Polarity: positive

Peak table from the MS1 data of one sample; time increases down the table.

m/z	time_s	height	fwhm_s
187.055	193	4.5e3	45
147.034	193	2.7e3	44
503.786	193	3.9e3	3
503.535	193	3.7e3	3
188.069	193	3.3e3	4
195.963	193	2.8e3	5
452.223	193	2.1e3	3
671.372	193	2.1e3	3
256.951	193	3.5e3	5
255.010	193	2.1e3	8
263.928	193	1.9e3	12
275.987	193	1.9e3	3
619.345	194	1.9e3	2
260.925	194	2.3e3	10
431.709	195	2.0e3	2
367.041	195	6.4e3	3
595.962	195	2.7e3	3
703.576	195	2.6e3	12
645.341	195	2.0e3	3
472.021	196	7.1e3	2
445.082	196	3.4e3	3
529.000	196	2.9e3	3
389.025	196	2.8e3	3
446.013	196	2.8e3	3
197.038	196	2.7e3	2
464.023	196	2.5e3	3
171.056	196	2.4e3	3
200.037	196	2.1e3	2
645.593	196	1.9e3	3
321.035	196	1.8e3	2
622.347	196	7.9e3	2
411.004	196	4.5e3	3
633.337	196	3.0e3	3
641.325	196	3.0e3	2
427.884	196	2.6e3	2
487.996	196	2.2e3	2
258.130	196	2.7e3	14
259.203	196	1.2e4	2
567.293	196	3.0e3	2
394.857	196	2.0e3	37
271.913	197	3.1e3	12
666.347	197	4.5e3	2
203.063	198	9.5e3	4
249.915	198	2.7e3	6
195.957	198	2.2e3	9
315.076	198	3.8e3	3
760.587	198	2.9e3	13
236.995	198	3.1e3	3
282.903	199	4.3e3	4
223.987	199	1.9e3	6
285.131	199	6.8e3	2
240.965	199	2.5e3	23
666.855	199	1.9e3	2
369.145	199	3.8e3	3
73.531	199	2.7e3	108
341.129	199	2.4e3	2
247.083	200	3.5e3	4
299.898	200	2.3e3	3
725.013	200	2.3e3	2
869.610	200	2.2e3	3
703.579	200	2.1e3	2
724.849	200	2.0e3	3
714.066	200	1.9e3	3
766.778	200	4.3e3	3
857.374	200	3.6e3	3
772.605	200	3.2e3	2
952.635	200	2.8e3	5
848.263	200	2.6e3	2
651.361	200	2.5e3	4
944.067	200	2.5e3	4
772.786	200	2.5e3	2
869.816	200	2.5e3	2
870.009	200	1.9e3	3
846.271	200	1.2e4	4
650.977	200	1.1e4	4
939.962	200	1.1e4	4
651.132	200	8.7e3	4
769.614	200	8.5e3	1
714.731	200	5.1e3	2
714.896	200	3.1e3	3
713.945	200	2.4e3	4
996.411	200	2.2e3	3
277.141	200	1.9e3	3
651.057	201	1.2e4	5
939.740	201	8.0e3	5
651.208	201	6.8e3	3
769.791	201	2.9e3	3
906.192	201	2.6e3	3
943.955	201	2.2e3	3
715.174	201	2.0e3	3
939.847	201	1.1e4	5
273.081	201	7.4e3	2
858.409	201	5.1e3	3
779.519	201	5.1e3	2
274.965	201	3.8e3	9
712.080	201	3.7e3	3
715.345	201	3.4e3	3
858.808	201	3.0e3	2
659.825	201	2.7e3	5
229.139	201	2.3e3	5
